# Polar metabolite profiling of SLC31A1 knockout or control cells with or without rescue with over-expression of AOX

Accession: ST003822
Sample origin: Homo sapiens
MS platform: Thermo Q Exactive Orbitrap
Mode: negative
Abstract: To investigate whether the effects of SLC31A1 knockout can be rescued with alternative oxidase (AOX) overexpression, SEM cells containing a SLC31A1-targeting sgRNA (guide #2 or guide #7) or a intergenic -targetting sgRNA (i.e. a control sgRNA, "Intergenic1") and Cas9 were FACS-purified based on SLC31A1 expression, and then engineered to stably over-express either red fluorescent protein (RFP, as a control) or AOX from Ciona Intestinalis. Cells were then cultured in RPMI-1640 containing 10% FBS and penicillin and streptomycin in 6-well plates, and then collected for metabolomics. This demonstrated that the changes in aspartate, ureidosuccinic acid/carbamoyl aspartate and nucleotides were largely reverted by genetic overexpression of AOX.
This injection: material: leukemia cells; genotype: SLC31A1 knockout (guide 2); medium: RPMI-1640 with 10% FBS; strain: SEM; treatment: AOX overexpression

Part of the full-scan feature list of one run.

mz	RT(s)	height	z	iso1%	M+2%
177.041	343	3.2e6	-	-	-
427.942	343	2.4e6	-	-	-
191.020	346	1.6e6	-	-	-
129.019	348	7.0e6	-	-	-
89.024	350	1.5e7	1	3	-
99.009	350	2.7e6	-	-	-
112.988	350	1.6e6	-	-	-
137.105	350	1.6e6	-	-	-
181.992	352	3.8e6	-	-	-
142.999	352	2.8e6	-	-	-
258.977	353	2.1e6	-	-	-
190.036	353	1.9e6	-	-	-
106.996	353	1.6e6	-	-	-
395.036	355	1.7e6	-	-	-
111.009	355	2.1e6	-	-	-
138.002	358	2.8e6	-	-	-
258.000	358	2.1e6	-	-	-
257.994	359	4.0e6	-	-	-
426.938	361	1.4e7	-	-	-
428.934	361	1.7e6	1	21	-
110.991	362	9.0e6	-	-	-
106.996	362	1.9e6	-	-	-
306.967	362	1.7e6	-	-	-
122.991	364	1.7e7	-	-	-
256.974	364	1.6e6	-	-	-
258.000	367	2.4e6	-	-	-
139.989	368	6.6e6	1	7	-
257.996	368	5.2e6	-	-	-
257.993	368	5.0e6	-	-	-
110.991	371	8.3e6	-	-	-
153.993	371	3.2e6	-	-	-
258.004	372	1.7e6	-	-	-
106.996	373	1.6e6	-	-	-
394.897	377	2.1e6	-	-	-
87.996	377	1.7e6	-	-	-
394.931	380	3.3e6	-	-	-
153.993	380	2.9e6	-	-	-
790.943	382	1.5e8	1	36	22
87.885	382	6.9e6	-	-	-
153.992	382	3.2e6	-	-	-
